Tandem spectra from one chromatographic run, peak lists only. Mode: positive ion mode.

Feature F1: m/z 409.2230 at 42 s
Mass,rel_int
285.214,0.12
284.207,0.70
240.156,0.14
239.149,1.00
211.099,0.03
168.076,0.11
167.070,0.38
133.086,0.19
89.060,0.19

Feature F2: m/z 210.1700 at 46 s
Mass,rel_int
207.018,0.23
205.039,0.10
200.921,0.08
193.088,0.10
193.015,0.11
192.105,0.07
189.007,0.21
187.028,0.17
181.088,0.08
168.076,0.08
167.070,1.00
151.077,0.09
149.060,0.48
137.060,0.10
133.103,0.07
125.062,0.07
123.082,0.08
123.045,0.10
121.066,0.07
113.964,0.10
109.102,0.07
109.066,0.10
105.034,0.24
103.077,0.09
99.045,0.10
95.087,0.09
95.050,0.13
87.045,0.08

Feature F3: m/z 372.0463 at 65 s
Mass,rel_int
367.039,0.30
351.031,0.05
350.039,0.12
349.029,0.64
344.996,0.03
285.073,0.21
268.064,0.11
267.057,1.00
250.051,0.04
249.047,0.60
203.097,0.06
173.094,0.03
133.088,0.03
117.020,0.12
114.093,0.14
89.061,0.17

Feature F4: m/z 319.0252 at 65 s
Mass,rel_int
319.026,1.00
303.141,0.49
259.116,0.42
254.807,0.06
237.056,0.08
207.066,0.09
188.074,0.07
183.102,0.06
129.850,0.05
99.045,0.06
95.087,0.05
89.061,0.06
86.098,0.09

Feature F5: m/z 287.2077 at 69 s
Mass,rel_int
287.207,0.62
271.123,0.10
271.063,0.04
270.184,0.08
245.044,1.00
241.078,0.03
231.088,0.11
230.084,0.13
228.162,0.05
212.072,0.06
184.172,0.13
182.154,0.31
163.041,0.05
158.094,0.09
151.040,0.05
143.119,0.04
139.041,0.15
135.045,0.18
130.099,0.13
127.040,0.09
123.044,0.19
116.072,0.03
114.104,0.08
111.046,0.09
99.045,0.04
90.978,0.05
87.045,0.13
84.961,0.04

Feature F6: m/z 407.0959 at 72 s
Mass,rel_int
407.096,1.00
328.238,0.07
327.145,0.05
304.093,0.02
303.087,0.14
288.152,0.02
287.148,0.16
284.182,0.02
283.176,0.17
275.865,0.01
239.090,0.02
203.062,0.01
181.051,0.01
177.114,0.02
167.072,0.02
152.045,0.01
151.041,0.08
142.940,0.02
133.087,0.03
125.001,0.02
123.045,0.03
104.072,0.02
89.061,0.08

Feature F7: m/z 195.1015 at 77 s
Mass,rel_int
195.104,1.00
179.109,0.15
179.070,0.31
177.091,0.43
172.954,0.16
153.093,0.18
151.076,0.31
151.039,0.22
149.096,0.50
137.060,0.45
135.081,0.33
135.044,0.57
133.086,0.24
131.085,0.31
125.061,0.17
123.082,0.19
121.066,0.18
109.960,0.18
109.065,0.36
107.086,0.39
107.050,0.21
105.070,0.22
99.046,0.16
95.050,0.26
93.070,0.24
91.055,0.15
89.060,0.79
81.070,0.23

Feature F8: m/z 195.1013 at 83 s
Mass,rel_int
195.104,1.00
179.070,0.21
177.091,0.34
172.954,0.12
153.091,0.14
151.076,0.22
149.096,0.37
137.060,0.30
136.048,0.15
135.081,0.36
135.044,0.41
133.101,0.13
133.086,0.13
131.087,0.21
125.061,0.13
123.082,0.12
121.103,0.13
121.066,0.12
109.065,0.26
107.086,0.40
107.051,0.10
105.070,0.13
99.044,0.23
95.087,0.11
95.050,0.18
93.070,0.20
89.060,0.48
81.071,0.10

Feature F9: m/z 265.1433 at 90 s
Mass,rel_int
247.132,0.67
229.122,0.54
217.123,0.41
203.106,0.87
201.130,0.40
187.112,0.70
175.112,0.55
175.075,1.00
173.097,0.39
165.091,0.48
161.096,0.65
159.117,0.45
159.081,0.57
157.101,0.35
147.080,0.42
146.982,0.43
145.103,0.44
135.080,0.90
121.065,0.42
120.081,0.84
119.086,0.63
111.044,0.34
109.065,0.55
105.070,0.49
99.044,0.41
95.050,0.51
93.070,0.47
81.070,0.38

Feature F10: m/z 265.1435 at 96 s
Mass,rel_int
265.147,1.00
247.133,0.76
229.122,0.42
217.122,0.33
211.112,0.35
203.107,0.75
201.128,0.53
193.086,0.28
187.112,0.64
175.112,0.52
175.075,0.92
173.096,0.31
165.091,0.52
161.096,0.53
159.117,0.52
159.081,0.45
147.080,0.47
145.101,0.37
139.039,0.36
135.081,0.77
131.086,0.29
121.065,0.49
119.086,0.58
111.044,0.36
109.065,0.38
105.070,0.43
95.050,0.42
93.070,0.30

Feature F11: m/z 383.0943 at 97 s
Mass,rel_int
383.094,1.00
344.004,0.09
257.072,0.03
252.137,0.04
246.996,0.03
237.959,0.03
233.044,0.05
215.034,0.08
203.024,0.02
187.135,0.02
183.113,0.29
171.103,0.04
153.093,0.02
149.061,0.02
140.071,0.02
139.960,0.02
139.040,0.03
126.056,0.02
123.118,0.04
123.045,0.02
122.035,0.02
99.045,0.02
97.029,0.02
95.086,0.02
89.061,0.02

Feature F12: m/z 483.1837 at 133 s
Mass,rel_int
483.184,1.00
351.147,0.01
335.101,0.01
303.087,0.01
184.075,0.01
138.065,0.01
137.060,0.02
102.093,0.01
87.045,0.01

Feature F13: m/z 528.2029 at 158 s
Mass,rel_int
343.102,0.06
325.091,0.07
199.060,0.08
182.053,0.11
181.049,1.00
155.070,0.04

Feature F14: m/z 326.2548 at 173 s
Mass,rel_int
310.231,0.10
309.227,0.38
291.201,0.04
233.178,0.04
193.144,0.05
176.139,0.04
175.136,0.31
163.114,0.05
163.078,0.05
137.062,0.08
133.103,0.04
125.098,0.07
123.082,0.05
121.103,0.04
118.096,0.09
117.093,1.00
115.077,0.06
109.103,0.05
109.066,0.04
107.087,0.06
99.082,0.07
99.046,0.07
97.066,0.04
95.087,0.07
93.071,0.04
85.065,0.04
81.070,0.05
76.040,0.04

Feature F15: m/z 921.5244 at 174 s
Mass,rel_int
921.523,1.00
783.309,0.01
697.332,0.01
362.166,0.01
181.051,0.01
86.097,0.01
83.051,0.01
81.035,0.01

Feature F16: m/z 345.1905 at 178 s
Mass,rel_int
345.188,1.00
274.170,0.09
273.167,0.53
163.075,0.10
151.076,0.02
138.063,0.02
137.060,0.21
135.081,0.02
133.065,0.05
131.049,0.03
127.076,0.02
107.049,0.02
99.045,0.02

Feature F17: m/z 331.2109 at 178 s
Mass,rel_int
331.209,1.00
315.194,0.02
287.200,0.03
285.184,0.02
269.191,0.03
243.163,0.03
181.050,0.02
167.071,0.03
151.076,0.02
151.039,0.03
149.098,0.03
149.060,0.04
147.081,0.03
145.101,0.02
137.060,0.04
135.081,0.02
133.101,0.02
125.096,0.04
125.060,0.02
109.102,0.03
109.065,0.02
107.086,0.04
105.034,0.02
99.045,0.03
95.086,0.03
95.050,0.02
93.070,0.03
81.070,0.03

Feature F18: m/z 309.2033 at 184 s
Mass,rel_int
293.179,0.35
291.200,0.56
189.130,0.37
163.112,0.49
155.107,0.51
153.093,0.34
149.096,0.52
145.101,0.35
135.080,0.54
133.101,0.40
127.112,0.75
127.075,0.92
125.096,0.89
123.081,0.80
121.101,0.64
119.087,0.50
111.082,0.35
109.101,0.46
109.065,0.62
107.086,0.76
105.070,0.35
99.081,0.39
99.044,1.00
95.086,0.54
95.051,0.39
93.070,0.66
85.065,0.43
81.071,0.44

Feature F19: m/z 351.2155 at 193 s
Mass,rel_int
351.221,1.00
333.212,0.09
315.201,0.06
205.126,0.05
189.130,0.05
183.104,0.05
167.109,0.05
165.091,0.06
153.093,0.09
149.096,0.07
145.101,0.05
135.081,0.07
133.103,0.05
125.098,0.07
123.081,0.07
119.087,0.05
111.081,0.05
109.103,0.05
109.065,0.10
107.086,0.08
105.071,0.05
101.060,0.08
99.045,0.13
95.086,0.07
95.050,0.05
93.070,0.07
83.051,0.05
81.071,0.06

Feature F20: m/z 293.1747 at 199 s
Mass,rel_int
275.205,0.13
275.169,0.22
249.110,0.13
247.169,0.15
229.159,0.50
209.120,0.13
193.159,0.19
189.130,0.16
175.148,0.14
155.107,0.15
147.117,0.13
147.080,0.25
133.101,0.14
127.112,0.28
125.096,0.18
123.081,0.23
121.101,0.25
121.065,0.23
119.087,0.13
109.102,0.18
107.086,0.31
107.049,1.00
105.070,0.20
99.081,0.14
99.044,0.16
95.086,0.17
93.070,0.18
81.070,0.15

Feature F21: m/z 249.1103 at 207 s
Mass,rel_int
249.114,1.00
233.157,0.11
231.138,0.12
191.107,0.12
189.127,0.11
173.135,0.09
173.096,0.11
163.112,0.12
159.080,0.10
149.098,0.12
147.119,0.12
145.102,0.15
135.081,0.12
133.101,0.16
131.086,0.15
123.081,0.20
121.101,0.14
121.066,0.11
119.086,0.14
109.066,0.15
107.086,0.16
105.071,0.15
99.045,0.20
95.086,0.14
95.050,0.09
93.071,0.17
85.065,0.11
81.070,0.11

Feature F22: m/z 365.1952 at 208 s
Mass,rel_int
365.193,1.00
349.207,0.11
347.186,0.17
331.190,0.21
285.184,0.14
267.176,0.14
249.152,0.19
231.138,0.18
167.107,0.11
167.070,0.11
165.093,0.12
149.096,0.12
137.096,0.12
135.081,0.13
133.101,0.13
131.108,0.12
123.081,0.17
121.101,0.12
119.087,0.13
109.102,0.13
109.065,0.15
107.086,0.19
99.082,0.11
99.045,0.30
95.086,0.17
95.051,0.12
93.071,0.13
81.071,0.13

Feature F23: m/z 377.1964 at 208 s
Mass,rel_int
377.199,1.00
259.169,0.59
241.159,0.30
213.125,0.31
173.083,0.30
165.091,0.27
163.075,0.43
153.093,0.27
149.096,0.35
147.080,0.25
135.081,0.48
133.103,0.27
127.077,0.29
125.098,0.56
123.117,0.46
123.081,0.36
121.101,0.38
119.086,0.32
111.082,0.28
109.102,0.34
109.065,0.38
107.087,0.49
99.045,0.52
95.086,0.65
95.050,0.30
93.070,0.44
85.066,0.29
81.071,0.43

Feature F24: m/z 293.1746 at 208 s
Mass,rel_int
293.173,0.59
276.168,0.24
275.164,1.00
247.169,0.41
230.162,0.16
229.159,0.70
211.148,0.18
209.117,0.74
191.106,0.11
173.096,0.12
171.117,0.14
163.112,0.13
155.106,0.12
147.117,0.12
145.101,0.10
135.117,0.15
133.101,0.11
127.112,0.21
125.060,0.31
123.117,0.20
123.081,0.16
121.101,0.16
119.086,0.12
107.086,0.16
99.045,0.21
97.065,0.17
95.086,0.17
81.070,0.11

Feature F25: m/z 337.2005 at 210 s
Mass,rel_int
337.198,1.00
319.189,0.09
273.189,0.04
175.112,0.05
165.091,0.04
159.117,0.05
149.096,0.04
145.103,0.04
137.098,0.04
135.080,0.04
133.101,0.05
125.096,0.05
123.081,0.05
121.101,0.05
119.086,0.05
117.093,0.04
109.102,0.04
109.066,0.06
107.086,0.06
99.081,0.04
99.044,0.06
97.065,0.05
95.086,0.07
95.050,0.04
93.070,0.05
87.045,0.13
85.065,0.04
81.071,0.06

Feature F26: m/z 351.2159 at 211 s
Mass,rel_int
351.214,1.00
333.205,0.13
315.201,0.05
293.175,0.06
287.200,0.08
269.190,0.08
217.159,0.05
209.120,0.05
183.102,0.05
173.133,0.05
167.107,0.05
165.091,0.05
163.112,0.04
149.096,0.07
147.119,0.07
145.101,0.05
135.081,0.05
125.096,0.06
123.081,0.07
121.101,0.07
119.087,0.05
109.102,0.05
109.065,0.06
107.086,0.07
99.044,0.07
95.086,0.08
93.070,0.06
81.071,0.06

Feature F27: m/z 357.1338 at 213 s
Mass,rel_int
357.132,0.60
327.129,0.87
307.097,0.39
295.191,0.50
295.097,0.32
254.212,1.00
209.121,0.39
207.102,0.39
203.070,0.57
177.089,1.00
177.055,0.38
167.073,0.34
161.132,0.32
153.093,0.36
151.041,0.37
137.134,0.39
137.060,0.87
125.098,0.46
123.081,0.33
119.087,0.32
109.067,0.33
107.087,0.41
101.060,0.33
99.044,0.35
95.087,0.69
95.050,0.37
83.086,0.32
81.071,0.54

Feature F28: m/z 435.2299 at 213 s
Mass,rel_int
377.233,0.41
317.217,0.47
301.216,1.00
299.200,0.77
283.205,0.56
259.169,0.35
217.147,0.36
213.128,0.51
187.115,0.47
173.119,0.46
167.070,0.47
159.117,0.38
149.096,0.40
147.117,0.44
147.080,0.56
145.103,0.34
133.086,0.49
125.098,0.41
123.080,0.41
121.101,0.48
119.086,0.46
111.081,0.33
109.101,0.61
107.086,0.50
95.086,0.59
93.070,0.40
89.060,0.72
81.071,0.47

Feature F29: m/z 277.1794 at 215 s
Mass,rel_int
277.184,1.00
259.169,0.21
231.174,0.38
213.164,0.23
189.083,0.26
173.133,0.18
159.119,0.16
157.102,0.16
149.133,0.20
149.098,0.19
149.023,0.20
147.117,0.16
145.101,0.19
135.117,0.18
133.101,0.24
131.086,0.15
125.096,0.13
123.081,0.31
121.102,0.36
119.086,0.17
109.102,0.21
109.066,0.24
107.086,0.29
105.070,0.16
95.086,0.45
93.071,0.26
81.071,0.27
79.055,0.14

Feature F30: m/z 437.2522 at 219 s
Mass,rel_int
419.253,0.23
403.258,0.15
401.243,0.14
319.234,0.16
302.227,0.23
301.223,0.77
285.228,0.18
283.212,0.37
273.228,0.36
245.159,0.34
231.179,0.23
213.168,0.15
189.131,0.13
187.116,0.40
163.115,0.14
149.099,0.19
147.119,0.19
147.083,0.50
135.083,0.16
133.103,0.14
131.073,1.00
123.119,0.17
121.103,0.19
103.077,0.20
101.025,0.20
95.087,0.24
93.072,0.15
81.071,0.13

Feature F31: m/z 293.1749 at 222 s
Mass,rel_int
293.179,1.00
277.184,0.17
275.205,0.17
259.173,0.17
247.169,0.26
231.174,0.37
213.167,0.24
173.132,0.25
167.107,0.15
159.117,0.19
149.096,0.21
147.117,0.19
145.101,0.16
133.103,0.17
125.096,0.19
123.082,0.23
121.101,0.26
119.086,0.23
109.101,0.18
109.065,0.20
107.086,0.25
105.070,0.16
99.081,0.17
99.046,0.18
95.086,0.26
95.050,0.15
93.070,0.23
81.071,0.21

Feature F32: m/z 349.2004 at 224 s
Mass,rel_int
349.199,1.00
333.205,0.18
331.189,0.11
315.194,0.07
303.195,0.07
287.200,0.11
285.185,0.09
269.190,0.06
257.190,0.13
233.153,0.07
231.138,0.07
173.135,0.07
171.117,0.10
159.117,0.07
149.098,0.07
145.101,0.07
133.103,0.06
131.086,0.06
125.096,0.10
121.101,0.06
109.101,0.06
107.086,0.08
105.071,0.07
101.060,0.16
99.046,0.07
95.086,0.09
93.070,0.07
81.071,0.07

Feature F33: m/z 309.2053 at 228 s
Mass,rel_int
309.209,1.00
293.215,0.41
291.201,0.85
275.205,0.47
223.133,0.39
205.126,0.56
163.112,0.42
151.112,0.38
149.098,0.36
135.082,0.34
133.101,0.49
127.112,0.66
127.076,0.37
125.096,0.78
123.081,0.76
121.101,0.54
119.086,0.41
111.081,0.35
109.101,0.67
109.065,0.54
107.086,0.76
105.070,0.35
99.081,0.52
99.044,0.82
95.086,0.59
93.070,0.58
85.065,0.42
81.070,0.48

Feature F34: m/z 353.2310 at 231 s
Mass,rel_int
353.230,1.00
213.124,0.05
209.117,0.07
183.102,0.05
167.109,0.04
165.093,0.05
160.061,0.04
149.096,0.04
147.117,0.04
143.120,0.07
137.096,0.05
125.098,0.05
123.081,0.06
121.101,0.06
119.086,0.04
111.081,0.04
109.102,0.04
109.066,0.04
107.086,0.07
99.081,0.04
99.045,0.05
97.065,0.04
95.086,0.08
95.050,0.04
93.070,0.04
87.081,0.06
85.065,0.04
81.070,0.06

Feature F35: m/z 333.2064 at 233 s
Mass,rel_int
333.211,0.95
315.200,0.32
287.200,0.64
271.209,0.25
269.190,0.57
251.183,0.21
241.195,0.20
167.070,1.00
159.117,0.30
149.096,0.23
147.117,0.29
145.101,0.29
137.060,0.93
133.101,0.30
129.055,0.28
125.096,0.25
123.081,0.23
121.101,0.31
119.086,0.26
111.044,0.29
109.102,0.25
109.065,0.20
107.086,0.31
101.060,0.23
95.086,0.40
93.070,0.24
83.086,0.25
81.070,0.27

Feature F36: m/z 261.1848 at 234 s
Mass,rel_int
261.189,1.00
244.178,0.14
243.174,0.62
232.133,0.28
215.179,0.26
203.111,0.32
174.091,0.12
167.143,0.13
165.092,0.12
161.096,0.14
159.117,0.14
149.096,0.14
147.117,0.21
145.101,0.17
137.096,0.24
133.101,0.21
123.081,0.29
121.101,0.12
119.086,0.16
109.102,0.51
107.086,0.14
105.070,0.16
99.044,0.24
97.065,0.22
95.086,0.37
93.071,0.13
83.086,0.12
81.070,0.19

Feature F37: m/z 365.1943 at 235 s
Mass,rel_int
365.198,1.00
349.203,0.23
347.189,0.22
331.191,0.22
319.189,0.26
303.195,0.29
247.169,0.37
167.106,0.30
165.091,0.23
153.091,0.24
149.096,0.33
145.101,0.22
135.081,0.22
133.101,0.32
125.096,0.32
123.117,0.28
123.081,0.38
121.101,0.32
119.086,0.30
109.102,0.25
109.065,0.28
107.086,0.45
99.044,0.43
95.086,0.45
95.050,0.32
93.070,0.31
83.086,0.39
81.070,0.28

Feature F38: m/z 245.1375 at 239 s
Mass,rel_int
227.131,0.11
201.164,0.08
199.148,0.04
190.116,0.10
189.112,0.94
171.102,0.18
159.117,0.04
153.091,0.09
148.084,0.08
147.081,0.05
145.101,0.04
143.107,0.06
135.080,0.13
126.100,0.09
125.096,1.00
124.087,0.29
121.101,0.05
111.081,0.04
109.102,0.07
107.086,0.23
105.071,0.04
98.105,0.07
97.102,0.77
95.086,0.06
93.070,0.11
83.086,0.24
81.071,0.10
79.055,0.10

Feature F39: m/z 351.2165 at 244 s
Mass,rel_int
351.215,1.00
334.208,0.14
333.206,0.42
317.211,0.13
315.195,0.20
305.210,0.12
287.200,0.35
271.209,0.12
269.190,0.24
233.154,0.39
201.164,0.13
173.133,0.15
159.117,0.15
147.117,0.13
145.101,0.18
133.101,0.18
125.096,0.11
123.081,0.14
121.101,0.14
119.086,0.13
109.102,0.16
109.065,0.12
107.086,0.24
105.070,0.12
99.044,0.14
95.086,0.24
93.070,0.16
81.071,0.18

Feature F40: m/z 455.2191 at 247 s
Mass,rel_int
455.225,1.00
403.249,0.17
302.219,0.15
301.216,0.37
285.221,0.26
284.209,0.15
283.205,0.34
267.210,0.13
243.175,0.26
187.112,0.27
175.112,0.14
171.117,0.23
159.117,0.16
149.096,0.18
147.117,0.14
133.101,0.15
131.086,0.13
125.096,0.19
121.101,0.19
119.086,0.13
117.091,0.32
109.102,0.19
107.086,0.21
105.070,0.14
101.060,0.14
95.086,0.28
93.070,0.17
81.071,0.17

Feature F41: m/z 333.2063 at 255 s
Mass,rel_int
333.210,0.85
317.211,0.36
315.195,0.38
299.202,0.17
289.220,0.23
288.204,0.24
287.200,1.00
271.205,0.39
269.190,0.41
243.211,0.17
199.148,0.17
173.133,0.28
167.070,0.19
163.112,0.20
159.117,0.26
149.096,0.25
147.117,0.21
145.101,0.24
137.060,0.19
133.101,0.27
121.101,0.20
119.086,0.18
109.101,0.36
107.086,0.27
105.070,0.16
95.086,0.29
93.070,0.17
81.070,0.17

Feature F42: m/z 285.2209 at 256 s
Mass,rel_int
269.230,0.34
267.212,0.34
243.174,0.34
213.164,0.36
201.164,0.32
199.148,0.36
191.143,0.33
189.127,0.77
187.148,0.80
185.133,0.41
173.132,0.46
171.117,0.31
159.117,0.51
149.096,0.52
147.117,0.41
145.101,0.39
135.117,0.41
133.101,0.58
131.086,0.38
123.117,0.29
121.101,0.59
119.086,0.34
109.102,0.77
107.086,0.39
105.070,0.31
95.086,1.00
93.070,0.38
81.070,0.49

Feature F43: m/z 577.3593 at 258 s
Mass,rel_int
577.356,1.00
507.341,0.02
506.338,0.18
505.335,0.52
487.324,0.04
363.212,0.02
311.205,0.02
227.127,0.02
213.121,0.08
189.109,0.02
177.112,0.02
147.099,0.02
143.116,0.05
140.066,0.03
133.084,0.04
125.094,0.04
123.078,0.02
109.063,0.02
107.084,0.02
103.074,0.07
95.048,0.02
89.064,0.02
89.058,0.07
87.043,0.02
81.069,0.02

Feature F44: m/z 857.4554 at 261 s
Mass,rel_int
442.228,0.14
441.224,1.00
440.212,0.17
439.209,0.54
423.214,0.25
422.202,0.05
421.198,0.18
406.206,0.04
405.203,0.25

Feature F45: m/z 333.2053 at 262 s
Mass,rel_int
317.211,0.59
315.195,0.61
299.201,0.31
289.220,0.25
288.204,0.24
287.200,1.00
271.210,0.47
269.190,0.63
241.195,0.25
199.148,0.22
185.132,0.27
173.133,0.96
171.117,0.22
165.091,0.25
159.117,0.36
147.117,0.35
145.101,0.35
137.061,0.22
135.117,0.23
133.101,0.32
121.101,0.37
119.086,0.30
109.101,0.42
107.086,0.48
105.070,0.27
95.086,0.43
93.070,0.34
81.071,0.32

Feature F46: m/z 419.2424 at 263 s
Mass,rel_int
419.238,0.73
302.219,0.31
301.216,0.94
285.221,0.42
284.208,0.29
283.205,1.00
266.198,0.29
265.195,0.69
255.211,0.45
213.164,0.37
205.122,0.43
195.117,0.56
187.148,0.44
187.112,0.29
185.132,0.35
171.117,0.35
163.075,0.36
159.117,0.32
157.101,0.35
149.096,0.38
147.117,0.32
145.101,0.34
135.117,0.37
133.101,0.28
109.102,0.41
107.086,0.33
95.086,0.57
81.070,0.34

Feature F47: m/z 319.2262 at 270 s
Mass,rel_int
319.230,0.65
302.219,0.13
301.216,0.50
274.224,0.25
273.221,1.00
256.214,0.17
255.210,0.60
199.148,0.18
193.122,0.18
173.133,0.17
171.119,0.10
163.112,0.14
159.117,0.16
151.112,0.23
149.096,0.17
147.117,0.29
145.101,0.12
135.117,0.11
133.101,0.21
123.117,0.29
121.101,0.13
119.086,0.12
109.101,0.36
107.086,0.18
105.070,0.11
95.086,0.18
93.070,0.11
81.070,0.14

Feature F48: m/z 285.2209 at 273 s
Mass,rel_int
267.212,0.22
240.232,0.14
203.143,0.16
201.127,0.14
197.133,0.12
190.131,0.17
189.127,1.00
187.148,0.12
185.132,0.18
175.112,0.31
173.132,0.26
171.116,0.12
161.133,0.12
159.117,0.30
157.101,0.14
149.096,0.39
147.117,0.17
147.080,0.20
145.101,0.15
133.101,0.18
131.086,0.19
123.117,0.21
121.101,0.13
109.101,0.28
107.086,0.13
95.086,0.30
85.065,0.21
81.070,0.21

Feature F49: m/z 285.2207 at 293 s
Mass,rel_int
268.268,0.17
267.174,0.12
243.175,0.11
203.143,0.14
201.128,0.17
190.131,0.17
189.127,1.00
185.133,0.13
175.112,0.34
173.133,0.17
163.112,0.11
159.117,0.19
149.096,0.67
147.117,0.12
147.080,0.22
145.101,0.13
135.117,0.11
133.101,0.15
133.065,0.11
131.086,0.12
123.117,0.27
121.101,0.12
109.102,0.29
107.086,0.13
97.102,0.11
95.086,0.31
93.070,0.12
81.070,0.23

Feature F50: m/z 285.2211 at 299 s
Mass,rel_int
269.194,0.45
267.215,0.34
227.143,0.92
213.163,0.59
213.128,1.00
211.148,0.24
199.148,0.41
189.127,0.81
187.148,0.32
185.133,0.25
175.112,0.31
173.133,0.41
171.080,0.58
161.132,0.30
159.117,0.46
149.096,0.49
147.117,0.27
145.101,0.33
143.086,0.29
135.117,0.28
133.101,0.30
131.086,0.31
123.117,0.34
121.101,0.26
109.102,0.45
107.086,0.24
95.086,0.51
81.070,0.31

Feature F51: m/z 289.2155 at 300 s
Mass,rel_int
273.189,0.34
271.209,0.82
245.190,0.37
243.211,0.83
193.123,0.30
187.148,0.44
175.148,0.40
173.133,0.89
161.132,0.41
159.117,0.50
149.133,0.79
149.096,0.33
147.117,0.80
145.101,0.49
135.117,0.88
133.101,0.44
131.086,0.30
123.117,0.44
121.101,0.76
119.086,0.35
109.102,1.00
107.086,0.59
105.070,0.40
95.086,0.86
93.070,0.47
85.066,0.37
83.086,0.40
81.071,0.64

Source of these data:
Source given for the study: environmental samples
Acquired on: Q Exactive
Preparation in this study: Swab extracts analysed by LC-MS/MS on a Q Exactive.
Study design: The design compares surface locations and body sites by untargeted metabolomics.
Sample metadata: area: Driver; material: car surface swab
Title: MS Human habitat Group 3
Tags: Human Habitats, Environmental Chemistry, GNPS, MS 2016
